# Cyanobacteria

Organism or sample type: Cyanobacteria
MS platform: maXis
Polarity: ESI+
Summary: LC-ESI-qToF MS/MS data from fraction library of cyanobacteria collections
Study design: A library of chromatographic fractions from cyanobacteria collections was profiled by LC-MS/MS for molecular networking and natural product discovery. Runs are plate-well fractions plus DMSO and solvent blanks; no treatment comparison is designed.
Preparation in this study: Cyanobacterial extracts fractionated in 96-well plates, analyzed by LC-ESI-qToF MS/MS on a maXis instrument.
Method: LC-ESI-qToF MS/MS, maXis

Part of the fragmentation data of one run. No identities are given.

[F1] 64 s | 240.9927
116.968 7
119.900 7
162.121 7
162.975 100
163.079 5
163.974 6
164.971 15
179.950 5
180.985 21
185.023 7
186.099 8
200.017 8
238.959 11

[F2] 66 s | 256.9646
109.102 8
134.956 24
135.959 5
152.878 5
152.966 7
162.966 8
167.906 5
169.128 6
173.972 6
176.951 8
178.947 100
179.943 7
179.966 10
180.943 10
196.110 7
196.959 13
197.958 7
220.942 6

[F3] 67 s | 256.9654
125.143 7
132.961 7
134.956 44
135.959 9
144.989 7
152.968 7
162.971 13
173.004 7
176.004 7
178.947 100
179.947 12
179.962 30
180.940 11
181.166 9
196.956 16
204.928 7
216.017 7
255.123 10

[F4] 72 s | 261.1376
60.048 64
93.949 51
116.005 53
134.954 100
136.951 81
148.097 50
152.969 57
163.115 52
178.946 68
181.965 56
183.066 70
198.951 57
201.124 53
205.027 55
206.944 55
208.137 55
241.962 55
245.189 54

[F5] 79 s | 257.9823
115.036 7
128.952 8
134.956 35
134.975 8
162.972 9
178.946 100
179.963 27
180.942 10
181.086 8
196.957 18
197.972 10
207.173 11
208.170 8
212.971 24
214.943 9
221.958 8
229.227 8
256.256 9

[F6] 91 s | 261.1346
120.867 10
134.956 19
144.001 9
178.947 8
180.943 11
181.077 9
181.123 8
185.040 11
185.958 9
198.963 8
202.978 9
220.947 9
223.944 9
234.070 8
236.984 9
259.110 12
259.212 8
261.131 100

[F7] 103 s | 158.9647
89.980 8
90.987 7
95.087 7
97.995 89
98.990 13
106.999 100
107.996 15
115.965 11
116.005 36
116.976 31
117.002 15
123.037 7
137.002 51
137.996 6
146.007 18
146.041 7
147.005 22
149.983 6

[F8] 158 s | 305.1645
128.065 64
139.112 59
176.977 75
177.157 63
179.147 79
197.148 65
198.879 57
203.029 61
225.108 66
226.008 83
226.889 61
236.057 65
243.907 59
255.889 66
303.056 71
303.091 61
303.142 100
303.234 57

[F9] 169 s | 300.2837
101.955 45
121.062 38
140.142 41
141.145 43
191.108 67
198.049 39
222.034 46
234.080 38
239.233 60
242.091 40
252.149 42
253.026 43
255.004 39
257.248 100
263.729 54
274.014 57
278.959 43
298.170 46

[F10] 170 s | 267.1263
143.104 70
153.089 76
155.018 74
160.987 83
167.115 71
171.051 79
189.119 100
190.081 79
190.943 85
203.063 70
227.039 73
230.132 73
233.114 97
247.128 79
249.112 80
249.929 84
264.965 74
265.131 74

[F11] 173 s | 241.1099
121.095 7
128.068 7
129.068 9
129.994 7
130.091 7
133.045 7
133.102 13
162.973 100
167.087 7
168.053 7
180.985 17
181.059 9
182.987 7
192.065 8
199.042 7
221.118 10
239.127 17
239.155 9

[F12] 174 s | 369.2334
95.054 29
119.095 28
137.128 31
163.080 29
169.102 28
180.104 41
206.083 38
212.240 29
226.047 42
249.112 30
265.060 28
280.228 28
289.143 28
327.006 28
329.151 30
344.857 32
364.157 29
367.209 100

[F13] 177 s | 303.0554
105.075 20
134.957 22
168.092 19
186.036 18
194.080 19
205.132 28
219.070 18
223.142 23
224.039 30
224.947 19
236.072 18
240.104 19
273.003 56
273.120 25
274.008 99
275.002 100
275.791 18
276.007 59

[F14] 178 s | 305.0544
114.099 9
124.072 8
152.066 7
177.082 8
188.083 7
196.126 7
242.891 8
255.078 8
262.961 11
271.166 8
273.001 43
274.010 58
275.002 42
276.009 44
278.006 7
287.075 7
289.187 13
303.049 100

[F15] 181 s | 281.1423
79.889 62
91.052 57
118.950 55
119.087 55
123.116 60
145.071 56
148.042 57
149.058 56
149.099 73
187.146 56
191.103 95
205.079 82
205.133 95
217.169 62
233.116 93
263.128 100
279.118 98
279.157 61

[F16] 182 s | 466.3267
158.082 5
209.132 3
227.142 3
227.181 3
235.093 6
319.241 4
335.147 8
337.253 17
338.257 5
412.286 100
413.289 30
414.290 4
430.295 67
431.297 18
432.301 4
448.305 14
449.311 5
466.321 7

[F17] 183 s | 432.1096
103.054 32
105.071 30
116.074 27
139.029 65
141.046 49
173.085 23
176.115 24
206.051 85
208.048 100
215.176 26
333.177 32
334.215 25
365.194 27
366.194 33
412.288 31
413.281 28
429.216 31
430.088 51

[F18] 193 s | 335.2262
103.055 35
120.973 25
155.078 24
179.075 25
179.964 31
189.086 23
195.119 24
209.132 23
211.076 25
237.075 24
256.958 35
299.203 37
315.190 30
317.210 96
318.261 23
320.183 25
333.106 23
333.206 100

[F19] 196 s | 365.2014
135.042 8
143.044 7
149.058 7
172.068 9
191.105 7
205.084 18
207.099 100
208.104 11
261.144 17
262.149 12
263.127 20
287.127 7
301.142 10
317.135 15
318.138 9
319.154 31
331.183 14
363.177 18

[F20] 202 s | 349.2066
135.078 21
143.102 20
149.054 24
191.094 20
195.097 27
206.127 42
207.099 100
247.133 31
260.140 23
260.848 18
261.140 19
262.153 23
263.128 21
303.158 31
315.199 27
331.191 48
334.215 22
347.183 94

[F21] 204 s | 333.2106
105.067 11
121.069 13
123.085 13
132.958 11
137.098 14
145.106 11
155.085 11
172.089 11
173.145 11
177.950 10
178.949 17
179.968 15
182.107 10
185.041 12
257.981 18
258.283 13
315.194 14
331.188 100

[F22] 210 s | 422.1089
108.096 24
139.011 25
156.046 42
158.072 87
160.069 25
169.144 25
175.110 24
191.073 34
192.034 28
194.049 74
196.046 56
212.060 25
227.041 25
372.042 25
380.182 26
382.101 35
384.096 25
420.101 100

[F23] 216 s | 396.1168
62.024 13
94.064 19
95.068 10
100.995 12
105.068 28
121.080 11
141.045 15
172.089 100
213.034 12
230.084 10
303.105 12
349.202 11
360.161 12
362.145 16
393.217 37
394.101 33
394.208 11
396.121 29

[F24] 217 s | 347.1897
117.073 79
137.060 69
137.095 63
145.066 60
147.125 52
151.079 50
157.099 56
171.116 71
187.076 88
188.075 61
189.089 100
194.123 52
195.116 50
197.132 90
229.091 49
275.128 50
301.142 94
303.152 67

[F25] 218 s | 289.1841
121.099 39
125.036 45
125.094 45
134.978 39
149.096 38
159.111 41
160.067 39
165.063 48
167.092 67
179.112 39
186.952 38
188.148 42
211.136 39
231.141 39
249.191 39
271.167 100
273.183 47
287.223 41

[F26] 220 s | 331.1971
105.071 43
105.128 38
117.073 43
136.088 44
148.087 44
150.095 42
159.134 41
167.072 40
167.110 45
173.095 79
175.141 42
229.129 40
230.132 44
272.946 44
313.180 100
316.197 52
318.077 41
329.172 39

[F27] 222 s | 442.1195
105.071 6
143.045 9
169.012 5
172.088 7
172.113 6
173.093 6
174.085 6
174.105 10
176.104 7
210.063 34
211.069 18
212.068 22
213.064 9
214.077 8
402.132 5
439.117 61
440.115 100
442.120 15

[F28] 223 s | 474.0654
105.069 8
139.030 10
143.044 10
179.022 5
206.051 6
207.051 5
208.048 32
209.054 8
210.045 9
270.074 5
433.090 7
434.083 22
435.082 9
436.081 19
437.082 6
471.061 28
472.057 100
472.307 5

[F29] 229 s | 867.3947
193.014 3
222.987 3
238.863 3
281.087 3
293.201 4
304.138 4
339.148 3
345.211 3
379.131 3
437.196 12
438.198 5
446.251 4
451.230 3
453.166 100
454.168 21
455.165 12
586.293 3
589.299 3

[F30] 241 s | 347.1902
119.093 29
142.092 26
161.133 27
169.107 29
182.088 27
193.152 28
195.099 81
219.064 26
237.048 27
252.212 27
271.131 48
277.217 28
292.172 26
295.178 31
303.118 50
309.176 29
322.118 27
345.170 100

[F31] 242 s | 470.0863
139.032 10
141.027 9
172.087 12
176.105 12
206.050 16
208.066 81
209.067 10
210.064 41
212.078 14
242.030 10
430.066 14
431.071 10
432.066 15
432.102 36
433.103 14
434.100 54
436.096 21
468.078 100

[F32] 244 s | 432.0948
62.973 15
77.996 14
169.123 16
174.103 90
175.007 13
185.041 12
206.047 15
208.074 14
210.081 100
211.081 18
212.081 33
283.110 12
295.978 13
345.152 13
359.135 13
429.185 21
430.082 36
432.088 27

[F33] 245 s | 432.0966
105.070 12
139.030 13
163.032 13
173.054 12
174.103 100
176.105 24
177.010 14
193.081 12
206.051 31
210.081 46
211.082 13
233.136 14
249.143 12
271.105 12
325.949 12
355.201 13
387.137 12
430.099 24

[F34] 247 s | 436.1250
151.897 7
174.104 40
175.108 8
176.105 14
186.925 7
208.061 8
210.047 7
210.080 44
211.086 7
212.080 21
375.182 7
399.137 7
399.215 7
400.146 11
433.090 8
433.256 7
434.116 53
436.119 100

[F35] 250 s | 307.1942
107.049 16
135.077 14
137.099 11
165.086 14
178.098 13
203.179 10
206.128 40
207.098 42
207.136 17
211.059 10
219.138 11
247.131 35
263.204 16
273.184 22
289.176 26
291.195 100
305.158 36
305.206 12

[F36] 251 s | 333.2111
69.076 14
115.040 19
149.033 13
155.111 14
165.094 14
218.131 16
227.234 15
244.139 27
245.139 18
271.202 14
286.154 19
289.112 22
289.210 17
299.200 13
300.215 13
315.240 13
317.219 22
331.188 100

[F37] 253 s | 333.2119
131.087 11
143.088 11
145.109 13
152.120 14
181.085 10
203.103 16
207.102 11
207.130 10
237.138 11
243.138 10
244.147 19
251.127 10
253.159 10
266.023 10
273.048 10
299.197 13
317.211 15
331.188 100

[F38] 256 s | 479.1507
131.088 55
172.086 54
199.157 62
207.102 55
217.098 54
229.073 50
289.082 85
323.156 100
383.164 51
401.239 83
403.199 54
413.073 50
416.198 51
419.113 50
421.123 75
449.740 55
476.763 50
477.199 65

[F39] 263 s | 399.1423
278.085 12
279.090 23
280.101 34
295.120 13
296.132 9
306.079 11
307.085 18
308.094 37
309.100 11
323.117 23
335.079 22
339.116 16
340.121 38
341.125 9
352.081 16
355.147 9
367.107 100
368.110 30

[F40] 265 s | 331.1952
149.136 58
155.021 69
156.098 51
165.107 51
169.151 54
173.090 81
179.107 54
201.051 69
203.100 58
223.097 53
245.115 83
246.862 56
251.960 52
267.033 55
285.144 76
315.164 84
315.202 54
329.176 100

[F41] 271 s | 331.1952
164.078 21
165.054 21
205.085 39
205.116 23
221.110 26
222.133 32
230.885 23
242.021 25
245.113 33
284.002 24
289.187 23
298.951 23
315.162 100
316.162 30
328.246 23
329.139 37
329.172 24
329.252 21

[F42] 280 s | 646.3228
104.072 14
230.157 12
266.127 19
294.101 10
327.928 10
341.211 10
359.193 13
401.162 10
548.278 11
560.302 12
596.276 100
597.268 37
598.269 23
599.273 17
628.300 49
629.304 26
630.297 40
643.313 10

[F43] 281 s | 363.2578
189.040 27
205.153 28
207.098 26
224.867 23
230.008 27
240.990 23
246.161 50
277.142 45
302.229 24
303.146 29
312.139 24
318.202 24
319.182 26
331.024 25
343.225 36
356.191 24
359.176 32
361.236 100

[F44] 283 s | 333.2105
111.077 10
137.058 11
155.103 10
165.051 15
205.121 22
229.091 12
232.129 10
243.133 11
246.159 100
271.157 11
275.167 15
275.193 11
278.156 14
287.162 15
313.175 15
315.168 17
331.160 13
331.190 20

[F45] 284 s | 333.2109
151.082 5
166.102 5
179.069 5
187.069 5
193.200 5
205.121 14
228.105 5
239.011 5
239.057 5
246.161 100
247.164 20
258.274 5
278.152 6
293.740 5
305.171 6
315.200 6
331.191 7
331.217 5

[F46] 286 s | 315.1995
101.005 31
131.085 42
142.080 32
201.043 36
213.940 34
223.116 35
229.197 34
240.022 31
255.031 36
261.064 36
261.122 33
268.190 34
275.127 31
297.199 31
299.202 100
313.132 31
313.178 79
313.276 33

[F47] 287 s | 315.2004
123.041 27
130.073 33
140.913 30
188.146 35
191.024 28
215.091 27
231.136 27
247.082 36
248.902 27
252.941 27
259.151 29
267.193 28
271.190 30
299.196 34
299.230 30
305.957 31
313.176 100
313.208 58

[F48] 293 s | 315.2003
105.071 60
116.057 58
120.011 54
130.075 58
145.003 63
168.091 60
171.056 63
188.124 60
211.003 61
229.124 75
231.117 85
237.742 75
243.093 56
280.084 81
291.165 100
292.139 58
313.181 97
313.219 64

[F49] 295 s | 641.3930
195.100 7
207.101 24
208.101 10
229.080 13
246.160 7
247.128 22
286.152 6
287.161 14
315.195 31
316.199 9
331.166 7
332.159 6
333.202 100
334.207 24
349.164 8
355.183 12
357.168 7
503.265 6

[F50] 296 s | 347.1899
130.894 41
173.840 34
187.151 56
201.082 33
211.067 58
222.108 56
232.138 34
251.096 44
262.136 36
263.096 48
267.157 36
275.203 56
291.125 74
297.370 35
323.220 47
331.152 100
332.165 34
345.245 59

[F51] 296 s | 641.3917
182.059 3
206.129 8
207.098 19
247.130 12
248.136 4
287.162 14
288.162 7
315.192 18
316.198 7
316.261 4
331.160 6
332.160 7
333.204 100
334.209 18
335.216 4
336.228 4
349.172 7
623.359 4

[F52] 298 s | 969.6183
223.059 20
225.081 16
251.094 23
277.109 16
291.127 31
309.139 15
331.158 100
332.162 36
333.169 19
349.169 96
350.176 30
367.188 19
368.190 16
505.267 18
533.272 16
544.300 15
623.351 17
659.389 21

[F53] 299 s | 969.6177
223.065 11
229.074 15
251.092 17
262.084 15
267.090 11
269.108 11
291.128 27
313.144 11
331.158 100
332.163 25
349.166 70
351.181 11
355.195 11
371.165 10
475.248 13
623.355 19
659.384 12
663.362 13

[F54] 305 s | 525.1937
90.091 9
107.084 11
127.063 10
133.105 11
217.086 9
249.147 9
263.074 9
270.073 13
295.188 10
301.013 9
306.124 9
377.262 10
386.253 10
409.240 10
413.960 10
445.257 100
446.254 14
448.930 9

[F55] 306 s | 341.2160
95.089 9
133.048 10
137.095 11
139.112 41
147.065 10
165.130 9
171.102 18
191.140 9
207.138 17
208.145 13
225.149 16
275.202 13
293.208 30
307.206 9
321.191 13
323.198 30
324.199 15
339.192 100

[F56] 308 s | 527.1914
125.094 8
147.084 10
151.045 10
165.066 10
296.084 8
298.118 11
333.149 8
367.045 11
371.167 9
385.220 8
385.247 12
415.118 8
445.259 100
446.254 36
447.253 9
480.188 11
502.059 8
525.282 16

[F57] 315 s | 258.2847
108.085 26
110.106 26
121.106 34
127.147 36
137.091 28
142.047 26
179.962 26
181.962 26
193.075 28
198.107 26
218.131 28
219.143 32
221.080 39
223.145 31
240.266 56
243.207 52
256.263 100
256.300 50

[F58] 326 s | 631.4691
213.043 6
231.102 7
235.091 7
288.923 6
294.207 9
297.102 6
300.908 8
305.173 8
316.124 7
338.225 6
357.164 7
359.224 16
361.234 100
362.239 43
363.248 12
410.266 7
430.927 6
534.114 6

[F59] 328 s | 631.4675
119.968 7
161.098 7
188.151 8
273.067 8
281.137 8
285.136 8
293.214 13
295.215 8
358.223 8
359.244 7
361.072 6
361.237 100
362.237 22
383.172 6
452.161 7
501.404 7
536.633 6
575.367 6

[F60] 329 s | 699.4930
211.030 8
217.095 9
314.661 8
349.273 7
361.235 100
362.147 7
362.238 22
362.795 8
424.953 8
431.363 7
434.085 8
439.167 8
444.060 8
499.227 7
510.249 7
590.083 7
600.315 13
606.322 7

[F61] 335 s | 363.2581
127.036 9
206.132 7
208.105 5
225.052 5
248.099 6
253.250 8
254.065 6
256.122 5
284.995 5
286.310 7
289.177 10
294.047 5
295.154 5
315.880 5
317.209 11
318.209 6
332.096 5
361.235 100

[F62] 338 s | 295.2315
121.106 12
133.100 14
135.118 15
145.103 13
160.132 36
171.103 13
175.149 12
179.145 16
193.157 17
194.161 13
196.146 15
241.194 16
249.222 14
275.201 24
277.217 100
278.218 14
293.213 18
293.245 19

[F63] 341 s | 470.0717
144.092 3
187.105 3
219.176 3
233.113 3
321.167 5
335.224 3
387.255 3
412.262 3
424.285 3
432.087 33
433.100 14
434.087 18
436.078 9
447.755 3
467.268 3
468.066 100
468.219 3
468.312 3

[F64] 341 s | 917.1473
221.099 7
386.058 7
387.265 11
432.086 48
433.090 12
434.085 35
436.080 12
437.126 7
438.086 7
468.064 96
469.072 23
470.062 100
471.063 34
472.061 59
473.056 7
474.059 10
475.054 7
708.324 8

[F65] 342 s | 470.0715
357.198 3
374.026 3
387.259 5
388.251 3
396.108 6
413.300 6
431.134 3
432.087 24
432.205 3
433.096 9
434.084 31
435.089 6
436.087 11
437.082 3
452.082 4
467.175 4
467.956 3
468.065 100

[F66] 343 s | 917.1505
251.831 5
360.139 6
396.110 5
432.089 34
433.092 7
434.087 17
435.091 7
436.077 11
437.085 5
467.179 6
468.065 64
469.070 16
469.176 7
470.061 100
471.063 25
472.060 47
473.062 14
474.060 6

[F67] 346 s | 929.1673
195.138 12
432.093 13
434.084 17
446.103 40
447.103 13
448.098 43
450.105 13
453.186 14
468.063 26
469.062 19
470.053 26
474.067 14
482.079 90
483.080 19
484.077 100
485.063 14
486.070 52
489.069 15

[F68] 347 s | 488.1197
131.085 13
139.031 40
141.024 14
155.083 16
196.090 13
204.031 14
208.051 15
250.877 13
279.049 13
293.160 13
329.151 13
341.042 13
354.885 13
385.193 13
440.176 17
452.178 20
460.306 16
486.111 100

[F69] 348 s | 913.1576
119.089 5
387.250 23
396.111 6
432.088 29
433.088 13
434.085 37
436.079 8
466.034 6
467.172 10
467.417 5
468.062 100
469.064 20
469.172 7
469.261 6
470.060 84
471.064 16
472.056 31
473.066 10

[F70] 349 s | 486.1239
104.059 33
117.066 32
129.026 42
134.946 33
140.033 38
169.071 32
221.054 35
261.922 38
346.325 40
365.145 35
371.934 36
383.163 47
419.159 34
420.892 35
429.143 37
448.088 56
452.140 42
484.070 100

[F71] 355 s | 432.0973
304.128 12
309.216 31
310.219 22
361.991 12
363.251 20
364.198 11
369.239 48
370.245 25
371.239 16
380.069 11
396.108 80
397.106 16
397.115 19
398.108 100
429.260 43
429.316 14
430.218 87
430.274 31

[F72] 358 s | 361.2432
158.963 49
166.013 55
200.149 48
201.122 48
213.047 51
223.142 53
226.951 98
227.141 49
242.956 48
251.098 52
260.032 57
281.198 67
283.205 59
286.344 53
309.791 55
341.185 52
359.097 57
359.216 100

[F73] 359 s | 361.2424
143.116 53
149.021 59
213.148 47
231.217 54
231.804 49
263.032 49
281.128 59
282.916 52
305.744 50
317.169 57
319.226 100
328.093 48
328.836 49
334.826 51
340.678 49
344.269 51
359.159 48
359.215 97

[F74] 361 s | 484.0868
446.103 30
447.105 6
448.103 25
449.104 4
450.098 8
482.082 100
